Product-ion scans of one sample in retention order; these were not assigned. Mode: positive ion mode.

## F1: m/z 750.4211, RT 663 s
> 50 % at m/z 750.4198.
15–50 % at m/z 670.4133, 748.0007, 447.2567, 583.3185, 745.1927, 496.7687.
4–15 % at m/z 232.0997, 109.0641, 379.1909, 511.7686, 175.1120, 186.1064, 746.9573, 157.0858, 409.2078, 512.6008, 548.3339, 700.0505, 547.8312, 609.3614, 208.1146, 290.1092, 217.9054, 606.8320, 612.8405, 396.8882, 475.2507, 701.3713, 729.7165, 313.1704, 351.1809, 705.3830, 741.7184, 746.6802, 199.0701.

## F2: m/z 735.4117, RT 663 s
> 50 % at m/z 735.4164.
15–50 % at m/z 686.7108, 409.2182, 687.3932, 687.0563, 583.3232, 438.2392, 517.1474, 554.3035, 505.2809, 526.7934, 90.9660, 496.7648, 583.8226, 690.3910, 679.6786, 168.0859, 215.1209, 454.9179, 375.1952, 447.2399, 604.8358, 431.2381, 728.3929, 357.8617, 679.3605, 720.4084.
4–15 % at m/z 157.1030, 697.3446, 700.4240, 725.3641, 431.7053, 512.2498, 687.7025, 529.2737, 731.6484.

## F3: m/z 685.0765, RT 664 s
> 50 % at m/z 554.3015, 351.1871, 505.2841, 380.2073, 563.3181, 438.2429, 583.3523, 681.3831, 342.6776, 525.3016, 682.4067, 389.2148.
15–50 % at m/z 175.1172, 571.9673, 100.0648, 507.1321, 680.9742, 186.1057, 157.0878, 175.1514, 288.1732.

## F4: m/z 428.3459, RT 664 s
> 50 % at m/z 428.3457.
4–15 % at m/z 158.9459, 99.0394, 294.9093, 121.0907, 335.1429, 211.1164, 199.0253, 90.9692, 412.3683, 425.4154, 185.0719, 368.1072, 121.0491, 315.1867, 86.9256, 162.9795, 178.8778, 179.1278, 271.1025, 252.7137, 248.9547, 412.3150.
≤ 4 % at m/z 213.1053, 119.0736, 146.0042, 360.1870, 383.1020, 130.1572, 155.0044, 164.0623, 230.1266, 339.1981, 156.9757, 400.2200, 289.1763.

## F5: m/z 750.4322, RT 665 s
> 50 % at m/z 750.4243.
15–50 % at m/z 215.1211, 409.2188, 701.7341, 377.2061, 408.2170, 735.6726, 459.2607.
4–15 % at m/z 380.1995, 669.4916, 720.0400, 640.8525, 713.4250, 415.8836, 255.0354, 345.1859, 467.2670, 735.9149, 747.6752, 342.1774, 409.8855, 448.3021, 496.2797, 518.2946, 264.1404, 496.7910, 228.7957, 233.1537, 284.9294, 176.1235, 403.1882, 439.2359, 359.1879, 458.2687, 578.2981.

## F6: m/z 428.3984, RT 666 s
> 50 % at m/z 428.3983.
4–15 % at m/z 158.9658, 184.0396, 90.9771, 192.1420, 369.2022, 279.7381, 159.0499, 247.9807, 207.1644, 367.9369, 335.8922, 230.1319, 426.4373, 183.0780.
≤ 4 % at m/z 312.1322, 347.2001, 412.3675, 291.1570, 244.1792, 240.2778, 79.0233, 293.2061, 422.1058, 177.9792, 177.1289, 163.0003, 423.4915, 207.0271, 217.0774, 232.1691, 323.2364, 371.2389, 373.2141, 381.1480, 154.1665.

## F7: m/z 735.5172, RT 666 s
> 50 % at m/z 735.5170.
15–50 % at m/z 687.4843, 447.2980, 409.2780, 226.9503, 179.1187, 352.2337, 644.1292, 333.2160, 494.3452, 462.7855, 601.3529, 690.8078, 720.1481, 698.4731, 371.2546, 686.8261.
4–15 % at m/z 363.2048, 489.6535, 474.3263, 687.3480, 459.8266, 687.4454, 158.9697, 351.9051, 393.1639, 438.2977, 513.3677, 580.2189, 727.5007, 448.3089, 554.3928, 687.8120.

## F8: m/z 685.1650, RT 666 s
> 50 % at m/z 467.3217, 389.2623, 447.2967, 683.4501, 563.3898, 438.2975, 438.7904, 351.2332, 682.8887, 624.1655, 453.9838, 175.1427, 668.9395, 515.0125, 183.1130, 331.2376, 387.3126, 681.8605, 117.0927, 569.8934.

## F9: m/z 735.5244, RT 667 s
> 50 % at m/z 735.5310.
15–50 % at m/z 380.2626, 351.2301, 494.0075, 563.3973, 496.3402.
4–15 % at m/z 687.1635, 388.2751, 679.4908, 137.1094, 733.2568, 595.5014, 425.9598, 432.8062, 641.5074, 166.1036, 512.6855, 366.2403, 540.8806, 710.4922, 731.5287, 687.8251, 403.2095, 511.8434, 508.0104, 466.8337, 529.6080, 448.9679, 524.8562, 587.7407.

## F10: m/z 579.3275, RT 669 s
> 50 % at m/z 579.3239.
15–50 % at m/z 327.2195, 373.2132.
4–15 % at m/z 249.0072, 239.1165, 299.2865, 120.0872, 462.1341, 163.1390, 575.3391, 541.4221, 185.0640, 574.7337, 446.0336, 265.0389, 363.1156, 252.8647, 377.2009, 377.2511, 388.0494, 389.2016, 315.1777, 328.1182, 339.1488, 407.1176, 424.1789, 140.0648, 257.1311, 375.0458, 469.1389, 531.3134, 220.9930, 240.0242, 294.9246, 467.2807, 577.4035.

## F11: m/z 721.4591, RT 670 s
> 50 % at m/z 721.4612.
15–50 % at m/z 719.0734, 410.2373, 467.2963, 525.3186, 677.8179, 157.0947, 226.9429, 637.3829, 216.9660, 402.2429, 660.9590, 569.1050, 710.2324, 358.8817, 704.1688, 480.2828, 273.1754, 361.1863, 719.2255, 482.2802, 702.5345, 708.1783.

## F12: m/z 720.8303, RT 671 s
> 50 % at m/z 720.8303.
15–50 % at m/z 195.0092, 438.2955, 679.4506, 115.0755, 467.3187, 315.1980, 380.2453, 583.3975, 175.1369, 621.4184, 460.3698.
4–15 % at m/z 255.0690, 467.8188, 391.9252, 525.3544, 441.2964, 563.3748, 629.0727, 718.7039, 183.1130, 322.2173, 718.3042, 377.2442, 576.3885, 576.7310, 719.2866, 211.1114, 208.1411, 99.0782, 628.7437, 89.0594, 625.2145.

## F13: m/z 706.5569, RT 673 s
> 50 % at m/z 706.5522.
15–50 % at m/z 704.2735, 703.5540, 703.7903.
4–15 % at m/z 641.4904, 669.4991, 554.9088, 704.5425, 671.0243, 554.4187, 520.3650, 467.8556, 659.7773, 661.4993, 652.1805, 297.8183, 331.1833, 621.4583, 197.8001, 563.4374, 175.9036, 468.3702, 704.0292, 402.9712, 409.9784, 419.3122, 630.1379, 437.3406, 625.9578, 211.8245, 482.3630, 219.0845, 513.8615, 703.8381, 247.8556, 416.3376.

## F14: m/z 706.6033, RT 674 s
> 50 % at m/z 706.6027.
4–15 % at m/z 703.8435, 496.9166, 438.3595, 117.1105, 454.7079, 704.3291, 467.3875, 157.1283, 545.4601, 612.5207, 641.5421, 505.4232, 704.5932, 273.2333, 525.4561, 702.8359, 563.4882, 704.8240, 332.2781, 437.3542, 670.5574, 647.8816, 331.2586, 351.2920, 662.1332, 703.5788, 586.9940, 417.8281, 674.8140, 647.5325, 692.5294, 151.1015, 487.4108, 493.4114, 367.2662.

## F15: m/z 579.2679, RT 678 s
> 50 % at m/z 579.2656.
15–50 % at m/z 373.1789, 315.1590, 90.9658, 327.1804, 140.0640, 255.0180.
4–15 % at m/z 311.2661, 275.0833, 577.4588, 261.8447, 214.9991, 128.9350, 174.9684, 288.8171, 479.8045, 512.0710, 514.9814, 577.2343, 240.9747, 291.9028, 144.0620, 172.8608, 189.1323, 576.3082, 324.1804, 371.1695, 439.2527, 465.2261, 577.3221, 184.0764, 208.9908, 257.1058, 183.0396, 323.1433, 343.1798.

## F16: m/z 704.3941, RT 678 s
> 50 % at m/z 389.1942, 701.3668, 554.2950, 438.2159, 186.0937, 496.2639, 117.0783, 702.6057, 612.3323.
15–50 % at m/z 533.7795, 313.1552, 583.3071, 273.1317, 351.1834, 331.1604, 448.2405, 612.8109, 409.2083, 467.2419, 467.7525, 487.9242, 689.1146, 565.3046, 699.8791, 453.8871.

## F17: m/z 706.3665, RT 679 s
> 50 % at m/z 706.3680.
4–15 % at m/z 117.0701, 703.8472, 438.2213, 703.3471, 703.6035, 554.2787, 704.1042.
≤ 4 % at m/z 563.2882, 496.7636, 467.2407, 704.3565, 525.7757, 447.2239, 641.3306, 670.3408, 351.1769, 115.0540, 504.2432, 680.3477, 429.2117, 525.2701, 175.1055, 409.2034, 313.1444, 496.2537, 430.2166, 377.1702, 503.2538, 186.0935, 371.1770.

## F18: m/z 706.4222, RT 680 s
> 50 % at m/z 706.4201.
4–15 % at m/z 703.4125, 467.7678, 525.3079, 439.2535, 186.1069, 409.2289, 438.2568, 389.2078.
≤ 4 % at m/z 583.3373, 703.9023, 233.1499, 117.0803, 351.1830, 380.2194, 553.3257, 563.3323, 497.2856, 447.2503, 612.3538, 105.0792, 698.2438, 133.0741.

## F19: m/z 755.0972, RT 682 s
> 50 % at m/z 755.0941.
15–50 % at m/z 706.7249, 706.3920, 707.0744, 389.2022, 664.4494, 108.0745.
4–15 % at m/z 377.2058, 195.7920, 455.2567, 267.1542, 753.4454, 209.1090, 434.2596, 467.7686, 279.0519, 735.8923, 703.6404, 707.0085, 334.7251, 750.0883, 217.0506, 583.3232, 237.1124, 563.3033, 425.9077, 448.2559, 505.8614, 465.2269, 514.2655, 244.1458, 630.5922, 742.3179, 186.1047, 245.1065, 402.2231.

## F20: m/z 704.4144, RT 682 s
> 50 % at m/z 702.6454, 389.2113, 447.2420.
15–50 % at m/z 554.3109, 702.8950, 273.1541, 186.1007, 702.3834, 439.2488, 467.2500, 525.7899, 505.2751, 175.1138, 409.2209, 371.1900, 438.7486, 563.3132, 158.9429, 438.2354, 503.2591, 424.2192, 496.7712, 454.2435, 525.3018, 560.3411, 680.3892, 380.2065, 584.3378, 190.0932.

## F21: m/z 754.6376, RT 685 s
> 50 % at m/z 409.1578, 753.0829, 737.3121, 482.1908, 679.2831, 739.5698, 752.8998, 459.1907, 647.9589, 356.2616, 482.7060, 454.5089, 325.1360, 398.4712, 425.5065, 116.0502, 435.1797, 487.1794, 157.0624, 244.0961, 540.7162, 619.9645, 750.9431, 706.2878, 706.6228, 541.6920.
15–50 % at m/z 302.1360, 520.1763, 297.0272, 438.1744, 751.2318, 374.1271, 411.8215, 557.2299, 569.7141, 327.8224.

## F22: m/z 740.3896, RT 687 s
> 50 % at m/z 740.3896.
15–50 % at m/z 433.2080, 198.9448, 409.2105.
4–15 % at m/z 622.3242, 467.7537, 395.1628, 718.5504, 118.0636, 443.8893, 725.3601, 738.3913, 518.7633, 735.7832, 737.1534, 429.2330, 361.1476, 531.9301, 689.5953, 342.6761, 433.2618, 496.2512, 380.6921, 459.7246, 554.2809, 565.9565, 577.5968, 613.3270, 706.6115, 175.1084, 215.1108, 432.2156, 553.2839, 449.9194, 484.2603, 344.6696.

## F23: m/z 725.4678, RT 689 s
> 50 % at m/z 725.4683.
4–15 % at m/z 438.2761, 621.4006, 467.2832, 496.3134, 722.4835, 327.0967, 723.9590, 506.3291, 506.6538, 353.6929, 473.2958, 516.5456, 563.3409, 117.0845, 267.1759, 694.5307, 525.3546, 696.1767, 722.7079, 186.1113, 540.3572.

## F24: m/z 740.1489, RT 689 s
> 50 % at m/z 740.1458.
15–50 % at m/z 409.2368, 197.1231, 171.0966, 438.2716, 718.6947, 554.3727, 212.1200, 736.9954.
4–15 % at m/z 736.5129, 371.2237, 671.6348, 460.7904, 641.9105, 322.1826, 629.7650, 712.9879, 724.4458, 737.1171, 466.7751, 131.0868, 346.6993, 379.2313, 562.4496, 496.8222, 513.3654, 467.2964, 612.3898, 701.4633, 730.4507, 117.0861, 447.2832, 458.2803, 579.7172, 664.0881, 504.3297.

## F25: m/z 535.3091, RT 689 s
> 50 % at m/z 535.3060.
15–50 % at m/z 315.1917.
4–15 % at m/z 355.2574, 94.0483, 303.1508, 227.1343, 446.1314, 162.9928, 121.0666, 137.0526, 227.0834, 342.1247, 149.0134, 506.8686, 507.3163, 532.3558, 174.0318, 409.1666, 489.3119, 183.0626, 214.1346, 343.2103, 245.0921, 532.4750, 519.3641, 184.9635, 184.8878, 185.1149, 423.0670, 511.6912, 211.1605, 234.0073, 146.0099, 291.2527, 533.3461, 396.2539.

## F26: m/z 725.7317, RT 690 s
> 50 % at m/z 725.7332.
15–50 % at m/z 525.2823.
4–15 % at m/z 467.2494, 564.3060, 724.1527, 409.2074, 438.2263, 641.3799, 117.0747, 233.1436, 685.3397, 554.3150, 583.3119, 124.0668, 133.0401, 435.2285, 554.7946, 474.2251, 681.1246, 273.1503, 400.7209, 681.8597, 719.8846, 448.8946, 429.2444, 712.3629, 473.1046, 131.0756, 703.5568.

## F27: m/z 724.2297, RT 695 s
> 50 % at m/z 496.3726, 467.3429, 467.8472, 247.8464, 157.1125, 186.1344, 679.5211, 563.4239, 525.8953, 447.3281, 438.3116, 215.1590, 273.7140, 342.2483, 496.8669, 583.4315, 389.2835, 201.1308, 380.2787, 412.2769.
15–50 % at m/z 554.4169, 351.2523, 438.8284, 703.7945, 475.9326, 468.0032, 692.7470, 694.5272, 313.2365, 561.4264.

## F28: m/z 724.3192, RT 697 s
> 50 % at m/z 380.3203, 584.0297, 679.6062, 496.4365, 721.7983, 438.3725, 505.4315, 496.9311, 563.4813, 612.5402, 351.7881, 380.8205, 448.3902, 642.5631, 467.9020, 583.4963, 409.3455, 525.9616, 409.8476.
15–50 % at m/z 186.1596, 371.3041, 391.3294, 621.5378, 554.9804, 322.7821, 564.4934, 661.1378, 492.4073.

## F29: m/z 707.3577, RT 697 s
> 50 % at m/z 707.3500.
15–50 % at m/z 496.4202, 583.5084, 467.3920, 186.1582.
4–15 % at m/z 679.6055, 699.6126, 117.1149, 351.3059, 396.6806, 415.6878, 551.4805, 677.3334, 264.7270, 449.0472, 597.4788, 474.0741, 544.1331, 666.5829, 671.5684, 357.9514, 396.3203, 704.0878, 131.1166, 380.8264, 437.2727, 157.1298, 612.5208, 493.7580, 232.1786, 704.5815, 426.0391, 452.0389, 409.3584, 494.0896.

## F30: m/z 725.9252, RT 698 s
> 50 % at m/z 725.9247.
4–15 % at m/z 496.8902, 525.4233, 724.3204, 707.3129, 313.2453, 322.7527, 342.2652, 389.3066, 707.5601, 563.4514, 724.0836.
≤ 4 % at m/z 117.1051, 467.3664, 438.3441, 722.9747, 583.9589, 720.0987, 438.8476, 707.8046, 583.4985, 157.1221, 302.2501, 671.0331, 641.5240, 429.3290, 380.8024, 545.4619, 679.5801, 722.5612.

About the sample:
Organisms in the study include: Staphylococcus aureus, Staphylococcus haemolyticus, Acinetobacter pittii, Pantoea conspicua
MS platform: maXis
Run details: extract: 50% methanol; method: C18 reversed phase, positive mode, maXis Impact; material: bacterial isolate extract
Project: Metabolome vs Metagenome Project
